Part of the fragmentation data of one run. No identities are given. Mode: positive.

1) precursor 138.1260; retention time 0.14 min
5 to 25%: [65.9766,115.0958,110.1016,72.0547,118.8651]
25 to 60%: [93.0701]
over 60%: [108.0424]

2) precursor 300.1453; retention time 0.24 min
up to 5%: [243.2082,227.2775,256.2118,62.9329,295.0600,102.9676]
5 to 25%: [51.0194,108.9719,59.0326,293.3161,266.0417,243.9229,184.0719,53.0464,102.0806]
25 to 60%: [300.1425,93.0531]
over 60%: [106.0662]

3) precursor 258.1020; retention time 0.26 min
5 to 25%: [45.0300,227.9806,227.8300,49.9855,106.1006,45.9859,177.8055,101.0269,119.0267]
25 to 60%: [93.0545,222.0866,159.9841]
over 60%: [106.0630]

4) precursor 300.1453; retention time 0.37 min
up to 5%: [214.7776,43.9982]
5 to 25%: [93.0611,147.0343,143.0815,282.1410,212.0807,219.1742,229.9002,88.0466]
25 to 60%: [252.0735,80.0466]
over 60%: [106.0627]

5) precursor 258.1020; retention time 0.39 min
up to 5%: [204.7855,119.9133,180.9485,60.9536]
5 to 25%: [150.0369,78.0395,133.0096,80.0590,78.0604,106.1014,150.0699,56.0854,209.7815,215.9911,133.0955]
over 60%: [106.0651]

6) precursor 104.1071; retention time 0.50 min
5 to 25%: [45.0565,80.8688,56.0251,67.0825]
over 60%: [58.0664]

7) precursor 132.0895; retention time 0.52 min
5 to 25%: [56.0555,41.0359,62.9330,41.0571,62.9513,56.0734]
over 60%: [44.0514]

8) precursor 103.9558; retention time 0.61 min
5 to 25%: [58.0887,44.0609]
25 to 60%: [62.9286]
over 60%: [58.0659]

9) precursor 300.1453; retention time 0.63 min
up to 5%: [282.1405,132.0305,147.0297,153.0863,53.9631,289.2203,46.0133,231.2797]
5 to 25%: [93.0573,300.1432,43.0545]
over 60%: [106.0632]

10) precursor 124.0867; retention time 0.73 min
5 to 25%: [124.0894,105.8582,92.9624,120.0137]
25 to 60%: [84.0415]
over 60%: [42.0338]

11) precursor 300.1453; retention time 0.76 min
5 to 25%: [172.8929,212.1252,106.1064,175.1653,127.9641,108.9497,69.9338,142.9729,234.2609]
25 to 60%: [257.1427,91.0567]
over 60%: [93.0556,106.0647]

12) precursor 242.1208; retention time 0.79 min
5 to 25%: [114.9461,50.0198,206.0071,164.8529,106.0986,67.0353,242.1217,50.0573,121.9597,153.0217]
25 to 60%: [91.0186,41.0394,178.0814]
over 60%: [106.0669]

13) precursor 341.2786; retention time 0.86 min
5 to 25%: [87.0417,69.0707,95.0838,100.1105,97.1016,43.0187,41.0373,81.0736,198.2384,43.0556,98.0944,56.0585,126.0870]
25 to 60%: [83.0865,126.1259]
over 60%: [198.1834,216.1913,55.0560]

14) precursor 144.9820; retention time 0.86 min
up to 5%: [117.9650,103.9528]
5 to 25%: [62.9873,63.0410,133.0027]
over 60%: [62.9283]

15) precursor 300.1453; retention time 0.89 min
5 to 25%: [182.0051,137.0046,90.9721,77.0441,252.0905,228.1334,80.9503,114.0732,282.1143,109.9719,137.1551,212.7868,87.9145,215.1145,273.2863,184.0330]
25 to 60%: [93.0597]
over 60%: [106.0662]

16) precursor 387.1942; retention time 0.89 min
5 to 25%: [383.8912,175.0666,77.0536,243.7559,280.0893,175.1041,372.9612,227.0432,92.0996,341.1968,278.0837,159.8468,183.1768,208.9913,363.7218]
25 to 60%: [331.1214,83.0542]
over 60%: [175.0098]

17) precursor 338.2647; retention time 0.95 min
5 to 25%: [209.8994,213.1725,145.9365,127.9954,49.9070,239.8758,220.1906]
25 to 60%: [79.1098]
over 60%: [79.0489]

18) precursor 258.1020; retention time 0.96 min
5 to 25%: [78.0375,93.0532,220.0557,67.0447,92.1164,106.0899,111.1304,45.0690,120.1397]
25 to 60%: [133.0177,43.0629,194.0395,58.0660,92.0463]
over 60%: [106.0631]

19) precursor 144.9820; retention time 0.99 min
up to 5%: [63.0575,67.0727,90.8963,89.8777]
5 to 25%: [103.9553,62.9649,129.0755,103.9814]
over 60%: [62.9303]

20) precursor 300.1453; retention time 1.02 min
5 to 25%: [208.0542,108.0743,93.0509,80.0476,106.1016,249.1437,60.0813,121.0111,108.9728,159.1684,288.1057,52.0765,254.2666,112.9634,198.1248,115.9830,285.0426]
over 60%: [106.0644]

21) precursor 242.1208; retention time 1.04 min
5 to 25%: [93.0639,198.0985,78.0370,79.0485,79.0326,137.9435,198.1412,166.8407,90.8868,94.1005,173.0016,142.9674,80.9069,143.0587,217.0649]
25 to 60%: [67.0400]
over 60%: [78.9871,106.0663]

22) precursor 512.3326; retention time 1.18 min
5 to 25%: [80.9715,476.2558,512.3278,282.0250,187.1164,73.0970,114.8785,318.2937,277.0603,224.7917,494.3379,153.9970,370.2143]
25 to 60%: [470.9782,206.7887,182.0165]
over 60%: [104.1060,184.0745]

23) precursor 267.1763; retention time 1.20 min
up to 5%: [139.0588,81.0228]
5 to 25%: [167.0736,45.0184,183.0949,166.0629,99.0338]
25 to 60%: [80.9746]
over 60%: [98.9825]

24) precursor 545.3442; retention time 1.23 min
5 to 25%: [124.9918,86.1162,464.7932,171.7872,502.6740,397.3756,391.9210,120.8522,40.9842,176.2008,289.9920,305.1302,259.2462,450.3306]
25 to 60%: [86.0931]
over 60%: [98.9782,184.0694]

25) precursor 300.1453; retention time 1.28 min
up to 5%: [265.1340,75.9731,198.0589,287.9404,204.9827,167.9578,190.8037]
5 to 25%: [106.0954,90.9728,286.2197,106.1303,151.8657,109.0798]
25 to 60%: [300.1444,93.0590]
over 60%: [106.0651]

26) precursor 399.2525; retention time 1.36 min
5 to 25%: [101.1084,62.9650,199.1120,50.9289,182.0822,180.9910,352.0186,88.9192,270.8606,358.8955,290.9207,299.6847,143.0026,319.8941,146.0470,201.2296]
25 to 60%: [97.0998]
over 60%: [45.0344]

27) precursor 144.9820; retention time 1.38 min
5 to 25%: [84.0862,68.0164,63.0799]
over 60%: [62.9286]

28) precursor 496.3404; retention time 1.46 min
up to 5%: [185.1815,99.0219,184.1943]
5 to 25%: [184.1121,69.0734,98.9871,184.1447,155.8605,69.1009]
25 to 60%: [86.0933]
over 60%: [184.0737]

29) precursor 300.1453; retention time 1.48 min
5 to 25%: [95.0849,79.0546,87.8662,145.0631,175.8047,282.2782,134.9935,240.1696,296.0677]
25 to 60%: [107.0687,62.9296,186.0584]
over 60%: [93.0580,106.0685]

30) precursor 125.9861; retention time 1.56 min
5 to 25%: [40.9985,116.0510,45.0168,52.9217]
25 to 60%: [40.9725,84.9610]
over 60%: [43.0213]

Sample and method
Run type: pooled QC
Method: Q-TOF LC-MS/MS positive mode
Project: Metabolomics Workbench ST000330 - GNPS - Effects of Zinc on GI tract metabolites (Part 1: Esophagus)
Tags: Metabolomics Workbench, ST000330, Metabolomics
